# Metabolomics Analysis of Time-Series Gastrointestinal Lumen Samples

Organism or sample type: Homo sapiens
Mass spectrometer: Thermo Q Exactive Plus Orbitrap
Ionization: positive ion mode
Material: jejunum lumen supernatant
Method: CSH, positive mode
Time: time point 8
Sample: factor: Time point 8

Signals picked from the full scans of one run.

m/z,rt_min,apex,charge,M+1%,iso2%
391.226,1.76,6.3e5,1,24,-
214.146,1.76,4.7e5,-,-,-
548.373,1.79,8.0e5,1,34,5
139.124,1.79,4.9e5,-,-,-
441.321,1.79,2.7e5,-,-,-
472.378,1.79,2.0e5,-,-,-
594.310,1.79,1.8e5,1,19,-
449.300,1.80,7.1e5,1,21,-
127.587,1.80,5.1e5,-,-,-
600.327,1.80,4.4e5,1,28,-
127.590,1.80,3.3e5,-,-,-
427.318,1.80,2.6e5,1,36,-
548.315,1.80,2.4e5,1,17,-
1041.691,1.80,1.8e5,-,-,-
324.291,1.81,3.2e5,1,25,-
270.317,1.81,2.9e5,-,-,-
125.987,1.81,1.9e5,-,-,-
142.004,1.82,2.4e5,-,-,-
304.301,1.82,1.8e5,-,-,-
395.278,1.82,1.7e5,-,-,-
477.356,1.83,3.7e5,1,21,-
214.035,1.83,4.5e5,-,-,-
354.302,1.83,3.4e5,1,23,-
309.244,1.84,4.6e5,-,-,-
468.310,1.85,6.2e5,1,26,-
344.317,1.85,2.9e5,-,-,-
363.252,1.85,2.2e5,-,-,-
516.391,1.86,2.8e5,1,30,-
329.270,1.87,1.4e6,1,22,-
384.312,1.87,1.4e6,1,32,-
428.339,1.87,1.3e6,1,31,5
710.577,1.87,1.3e6,1,50,11
427.268,1.87,9.5e5,1,24,-
472.365,1.87,6.5e5,1,33,-
422.313,1.87,5.3e5,1,23,-
450.344,1.87,5.2e5,1,29,-
311.259,1.87,4.9e5,1,22,-
413.223,1.87,4.3e5,1,20,-
686.504,1.87,4.3e5,-,-,-
481.210,1.87,3.6e5,1,24,-
682.546,1.87,3.6e5,1,42,-
709.583,1.87,3.1e5,-,-,-
237.222,1.87,3.0e5,-,-,-
456.370,1.87,3.0e5,1,33,-
346.297,1.87,2.2e5,-,-,-
464.315,1.88,4.4e5,1,30,-
541.337,1.88,4.0e5,1,37,-
340.286,1.88,2.5e5,1,16,-
679.515,1.88,2.1e5,1,51,-
536.382,1.89,4.1e5,1,33,-
368.317,1.89,2.7e5,1,24,-
357.301,1.89,1.8e5,-,-,-
412.344,1.90,5.8e5,-,-,-
326.379,1.90,1.2e6,1,22,-
135.081,1.90,5.9e5,1,9,-
214.033,1.90,5.2e5,-,-,-
288.197,1.90,3.0e5,1,21,-
281.249,1.90,2.3e5,1,15,-
299.259,1.90,1.8e5,-,-,-
556.444,1.91,1.8e5,-,-,-
198.178,1.92,1.9e5,-,-,-
311.296,1.92,1.8e5,-,-,-
288.923,1.93,4.8e5,-,-,-
226.952,1.93,3.2e5,-,-,-
468.391,1.93,2.3e5,1,36,-
512.417,1.93,2.2e5,1,16,-
286.312,1.94,4.3e5,1,23,-
220.935,1.94,2.7e5,-,-,-
278.894,1.94,1.9e5,-,-,-
356.911,1.94,1.9e5,-,-,-
214.146,1.94,4.9e5,-,-,-
187.062,1.94,2.6e5,-,-,-
424.365,1.94,2.4e5,-,-,-
135.102,1.95,6.7e5,-,-,-
380.338,1.95,1.9e5,-,-,-
336.327,1.95,1.7e5,-,-,-
214.106,1.96,3.5e5,-,-,-
530.350,1.96,2.4e5,1,40,-
275.259,1.96,2.1e5,1,17,-
214.071,1.96,1.8e5,-,-,-
367.226,1.97,3.1e5,-,-,-
710.577,1.98,1.1e6,1,43,13
481.210,1.98,4.3e5,1,22,-
413.223,1.98,3.7e5,1,26,-
419.240,1.98,3.5e5,1,29,-
709.483,1.98,3.1e5,1,36,-
679.515,1.98,3.0e5,1,38,-
346.297,1.99,1.1e6,1,21,-
687.501,1.99,8.0e5,1,43,10
311.259,1.99,5.3e5,1,20,-
237.222,1.99,4.5e5,1,18,-
548.382,1.99,3.3e5,1,23,-
439.305,1.99,3.0e5,1,23,-
436.344,1.99,2.7e5,1,30,-
682.546,1.99,2.6e5,1,45,-
462.381,1.99,2.3e5,1,25,-
709.582,1.99,2.3e5,-,-,-
549.198,1.99,2.2e5,-,-,-
553.337,1.99,2.1e5,1,33,-
686.504,1.99,2.1e5,-,-,-
374.328,1.99,1.8e5,-,-,-
392.315,2.00,1.6e5,-,-,-
415.391,2.01,4.5e5,1,24,-
214.110,2.01,2.4e5,-,-,-
425.268,2.02,4.6e5,1,27,-
420.312,2.02,1.9e5,1,14,-
536.381,2.03,2.8e5,-,-,-
546.355,2.04,2.5e5,1,29,-
541.337,2.04,1.7e5,1,18,-
401.268,2.04,1.6e5,1,20,-
214.148,2.04,5.4e5,1,13,-
214.036,2.07,4.5e5,-,-,-
352.322,2.07,2.9e5,1,28,-
334.333,2.07,1.7e5,-,-,-
644.380,2.08,6.9e5,1,31,-
403.354,2.08,4.4e5,-,-,-
140.069,2.09,6.2e5,-,-,-
761.614,2.09,5.0e5,-,-,-
482.326,2.10,1.1e6,1,31,-
236.169,2.10,5.5e5,-,-,-
214.075,2.10,3.5e5,-,-,-
228.197,2.10,3.2e5,-,-,-
226.181,2.10,2.3e5,-,-,-
356.316,2.11,3.0e5,-,-,-
409.205,2.11,2.7e5,-,-,-
140.069,2.11,1.0e6,-,-,-
793.517,2.11,8.4e5,1,57,13
761.515,2.11,5.3e5,1,40,-
214.031,2.11,4.4e5,-,-,-
214.145,2.11,3.7e5,-,-,-
717.551,2.11,3.4e5,1,52,-
378.299,2.11,3.2e5,-,-,-
551.398,2.11,3.1e5,2,64,-
281.249,2.11,2.3e5,-,-,-
783.488,2.11,2.1e5,1,28,-
693.387,2.11,2.0e5,1,54,-
497.197,2.11,1.7e5,-,-,-
393.242,2.12,1.5e6,1,19,-
507.226,2.12,8.3e5,1,26,-
439.238,2.12,7.3e5,1,35,-
731.546,2.12,6.7e5,1,41,-
755.506,2.12,6.1e5,1,54,16
1456.077,2.12,2.7e5,1,88,-
361.294,2.12,1.8e5,-,-,-
445.256,2.13,3.4e5,-,-,-
151.097,2.13,1.9e5,-,-,-
396.312,2.14,5.6e5,1,32,-
400.343,2.14,4.0e5,-,-,-
379.286,2.14,3.3e5,-,-,-
804.656,2.14,2.2e5,1,49,-
575.214,2.14,3.1e5,-,-,-
224.202,2.14,1.8e5,-,-,-
214.103,2.17,8.3e5,-,-,-
135.102,2.17,5.5e5,-,-,-
226.952,2.17,3.1e5,-,-,-
220.935,2.17,2.5e5,-,-,-
356.911,2.17,1.9e5,-,-,-
200.075,2.17,1.8e5,-,-,-
187.062,2.18,2.1e5,-,-,-
403.355,2.18,8.4e5,1,26,-
300.291,2.18,2.0e5,-,-,-
200.165,2.18,1.8e5,-,-,-
436.344,2.19,3.1e5,-,-,-
192.139,2.19,1.9e5,-,-,-
305.249,2.19,1.7e5,-,-,-
400.343,2.20,7.9e5,1,21,-
614.343,2.20,7.4e5,1,26,-
139.124,2.20,5.1e5,-,-,-
438.300,2.20,4.2e5,1,16,-
604.313,2.20,3.4e5,-,-,-
562.330,2.21,5.4e5,1,30,-
761.612,2.21,4.4e5,-,-,-
398.309,2.21,3.0e5,-,-,-
886.639,2.21,2.9e5,-,-,-
909.623,2.21,2.3e5,-,-,-
804.656,2.21,1.8e5,-,-,-
524.582,2.22,6.8e5,-,-,-
214.145,2.22,4.3e5,-,-,-
506.364,2.22,2.9e5,-,-,-
136.586,2.22,2.4e5,-,-,-
524.156,2.22,8.7e5,1,29,-
543.348,2.22,8.5e5,2,66,-
1069.722,2.22,4.9e5,1,57,-
554.339,2.22,3.2e5,-,-,-
226.217,2.22,2.7e5,-,-,-
527.703,2.22,2.7e5,-,-,-
521.074,2.22,2.5e5,-,-,-
265.253,2.22,2.0e5,-,-,-
1047.740,2.23,1.5e6,1,48,19
393.242,2.23,1.0e6,1,27,-
131.341,2.23,9.4e5,-,-,-
635.942,2.23,7.4e5,2,56,-
808.038,2.23,4.5e5,2,87,-
458.803,2.23,3.5e5,-,-,-
1284.879,2.23,3.2e5,1,79,-
304.181,2.23,2.7e5,-,-,-
281.249,2.23,2.4e5,-,-,-
184.074,2.23,2.4e5,-,-,-
446.329,2.23,2.1e5,-,-,-
398.328,2.23,2.1e5,-,-,-
733.580,2.24,1.4e6,-,-,-
140.069,2.24,7.4e5,-,-,-
738.536,2.24,7.0e5,-,-,-
445.255,2.24,6.8e5,1,31,-
131.345,2.24,6.4e5,-,-,-
439.238,2.24,5.0e5,-,-,-
793.516,2.24,4.4e5,1,74,-
760.517,2.24,4.3e5,-,-,-
908.621,2.24,4.2e5,-,-,-
339.291,2.24,2.6e5,-,-,-
411.323,2.24,2.5e5,-,-,-
442.355,2.24,2.3e5,-,-,-
731.547,2.24,2.2e5,-,-,-
548.382,2.24,1.9e5,-,-,-
131.592,2.24,1.7e5,-,-,-
474.392,2.24,9.6e5,1,28,-
228.197,2.24,3.4e5,-,-,-
507.365,2.24,1.8e5,-,-,-
312.263,2.25,4.0e5,-,-,-
403.354,2.26,2.4e5,-,-,-
1005.691,2.27,1.8e5,1,76,-
356.317,2.27,8.4e5,1,21,-
236.169,2.27,6.6e5,1,9,-
279.233,2.27,3.8e5,-,-,-
242.122,2.27,2.1e5,-,-,-
722.577,2.27,2.0e5,-,-,-
727.532,2.28,1.4e6,1,37,-
296.260,2.28,4.4e5,1,24,-
726.536,2.28,3.0e5,-,-,-
963.646,2.28,2.8e5,1,58,-
214.110,2.28,2.4e5,-,-,-
120.582,2.28,2.2e5,-,-,-
341.307,2.28,1.8e5,-,-,-
317.180,2.28,1.7e5,-,-,-
526.290,2.29,9.0e5,1,24,-
715.533,2.29,6.4e5,1,36,-
343.286,2.29,5.8e5,-,-,-
135.102,2.29,5.2e5,-,-,-
365.268,2.29,4.4e5,-,-,-
120.579,2.29,3.2e5,-,-,-
464.315,2.29,2.7e5,-,-,-
594.278,2.29,2.5e5,1,20,-
325.275,2.29,2.0e5,-,-,-
985.627,2.29,1.7e5,1,82,-
360.312,2.29,1.6e5,-,-,-
385.167,2.30,2.0e5,-,-,-
300.146,2.30,3.4e5,-,-,-
614.487,2.30,1.7e5,1,25,-
360.364,2.31,2.8e5,1,28,-
350.255,2.31,2.4e5,-,-,-
570.460,2.32,2.4e5,-,-,-
135.102,2.33,5.8e5,-,-,-
526.433,2.33,1.8e5,1,43,-
403.355,2.34,1.1e6,1,24,3
139.124,2.34,5.1e5,-,-,-
380.279,2.35,2.9e5,1,30,-
200.165,2.35,2.6e5,-,-,-
482.407,2.35,1.8e5,1,35,-
550.389,2.36,9.5e5,1,30,6
467.290,2.36,3.1e5,1,30,-
438.380,2.36,2.3e5,-,-,-
474.392,2.37,1.4e6,1,23,-
135.102,2.38,5.3e5,-,-,-
326.307,2.39,1.9e5,-,-,-
343.286,2.41,3.7e5,1,25,-
381.242,2.41,2.3e5,1,31,-
495.226,2.41,1.9e5,-,-,-
433.256,2.41,1.7e5,-,-,-
635.438,2.42,3.0e5,1,40,-
360.312,2.42,2.7e5,1,20,-
428.375,2.43,3.7e5,1,32,-
188.055,2.43,1.9e5,-,-,-
626.429,2.44,3.4e5,1,38,-
369.385,2.45,2.0e5,-,-,-
144.983,2.46,2.3e5,-,-,-
187.062,2.46,2.5e5,-,-,-
214.100,2.47,8.1e5,-,-,-
214.068,2.47,1.8e5,-,-,-
270.280,2.48,6.2e5,1,16,-
198.178,2.49,1.7e5,-,-,-
214.146,2.50,5.3e5,1,11,-
139.124,2.50,4.8e5,-,-,-
214.030,2.50,3.9e5,-,-,-
220.935,2.51,3.1e5,-,-,-
288.923,2.52,5.9e5,-,-,-
135.102,2.52,5.8e5,-,-,-
635.438,2.52,3.6e5,1,31,-
356.911,2.53,2.4e5,-,-,-
131.163,2.53,2.9e5,-,-,-
198.178,2.53,2.6e5,-,-,-
714.609,2.54,6.1e5,1,43,-
683.546,2.54,4.2e5,1,49,-
483.226,2.54,3.2e5,1,20,-
415.238,2.54,2.7e5,1,24,-
388.344,2.54,2.4e5,1,30,-
278.894,2.54,2.0e5,-,-,-
214.034,2.55,5.3e5,-,-,-
331.286,2.55,5.2e5,1,22,-
313.275,2.55,3.2e5,1,28,-
691.532,2.57,1.0e6,1,44,9
690.535,2.57,2.1e5,-,-,-
337.309,2.57,1.9e5,1,17,-
373.213,2.59,1.3e6,1,27,-
236.169,2.59,6.3e5,-,-,-
441.201,2.59,3.3e5,1,26,-
214.071,2.59,2.3e5,-,-,-
346.275,2.59,1.7e5,-,-,-
546.355,2.59,4.2e5,1,28,-
140.069,2.59,3.1e5,-,-,-
404.297,2.59,3.0e5,1,30,-
429.155,2.59,2.7e5,-,-,-
361.167,2.59,2.2e5,1,27,-
299.197,2.59,2.0e5,1,12,-
518.324,2.59,1.7e5,-,-,-
466.331,2.60,1.3e6,1,28,5
488.313,2.60,2.3e5,1,30,-
510.393,2.60,1.7e5,-,-,-
226.952,2.62,4.7e5,-,-,-
635.438,2.62,2.6e5,1,43,-
195.158,2.63,2.8e5,-,-,-
135.102,2.64,6.1e5,-,-,-
439.316,2.64,2.5e5,1,30,-
295.301,2.64,2.0e5,-,-,-
358.369,2.65,1.9e5,-,-,-
187.058,2.65,1.7e5,-,-,-
216.924,2.66,1.8e5,-,-,-
430.391,2.66,1.6e5,1,25,-
259.149,2.67,6.8e5,1,17,-
399.396,2.67,6.3e5,1,30,-
354.338,2.67,5.6e5,1,26,-
691.532,2.67,5.3e5,1,44,-
376.320,2.67,4.2e5,1,23,-
436.344,2.67,4.0e5,1,31,-
336.328,2.67,3.0e5,1,29,-
695.395,2.67,2.2e5,1,45,-
369.242,2.67,1.8e5,-,-,-
674.466,2.68,1.4e6,1,47,10
331.286,2.68,1.3e6,1,19,-
702.497,2.68,1.2e6,1,44,13
313.275,2.68,6.8e5,1,21,-
714.608,2.68,6.0e5,1,32,-
348.312,2.68,5.6e5,-,-,-
421.255,2.68,3.5e5,1,11,-
683.546,2.68,3.4e5,1,44,-
713.514,2.68,2.8e5,1,42,-
415.238,2.68,2.7e5,1,31,-
483.226,2.69,2.9e5,1,31,-
343.333,2.69,1.8e5,-,-,-
551.214,2.69,1.8e5,-,-,-
717.549,2.70,8.8e5,1,42,12
741.620,2.70,3.6e5,-,-,-
709.562,2.70,3.2e5,-,-,-
716.553,2.70,3.1e5,-,-,-
766.640,2.70,1.0e6,1,39,-
712.593,2.70,5.4e5,-,-,-
509.242,2.70,5.3e5,-,-,-
577.230,2.70,1.7e5,-,-,-
538.389,2.71,9.6e5,1,29,-
797.548,2.72,1.3e6,1,39,14
765.546,2.72,5.2e5,1,46,-
759.536,2.72,4.8e5,1,38,-
1465.140,2.72,3.1e5,1,45,-
482.326,2.72,2.0e5,-,-,-
214.101,2.73,8.8e5,-,-,-
721.581,2.73,7.0e5,-,-,-
214.075,2.73,4.2e5,-,-,-
411.221,2.73,3.5e5,-,-,-
1115.824,2.73,3.3e5,1,63,-
470.386,2.73,3.0e5,-,-,-
135.117,2.73,2.4e5,-,-,-
720.584,2.73,1.7e5,-,-,-
737.064,2.73,9.9e5,1,20,-
214.106,2.73,4.1e5,-,-,-
558.916,2.73,3.3e5,-,-,-
740.056,2.73,2.8e5,-,-,-
562.408,2.74,6.4e5,2,82,-
757.560,2.74,4.4e5,1,50,-
736.064,2.74,2.9e5,-,-,-
814.537,2.74,2.8e5,-,-,-
756.620,2.74,2.4e5,-,-,-
787.519,2.75,1.3e6,1,48,42
140.069,2.75,1.2e6,-,-,-
496.342,2.75,6.4e5,-,-,-
740.556,2.75,6.3e5,2,80,-
214.147,2.75,6.2e5,-,-,-
766.507,2.75,5.0e5,1,51,-
703.570,2.75,4.9e5,1,51,-
363.309,2.75,4.6e5,-,-,-
402.360,2.75,4.5e5,-,-,-
1464.140,2.75,4.4e5,-,-,-
439.325,2.75,3.2e5,-,-,-
1463.138,2.75,2.5e5,-,-,-
183.891,2.75,2.4e5,-,-,-
1100.853,2.75,2.2e5,-,-,-
380.420,2.75,2.2e5,-,-,-
702.574,2.75,2.2e5,-,-,-
149.133,2.75,2.1e5,-,-,-
641.426,2.75,2.0e5,-,-,-
232.115,2.75,1.6e5,-,-,-
722.585,2.76,3.6e5,-,-,-
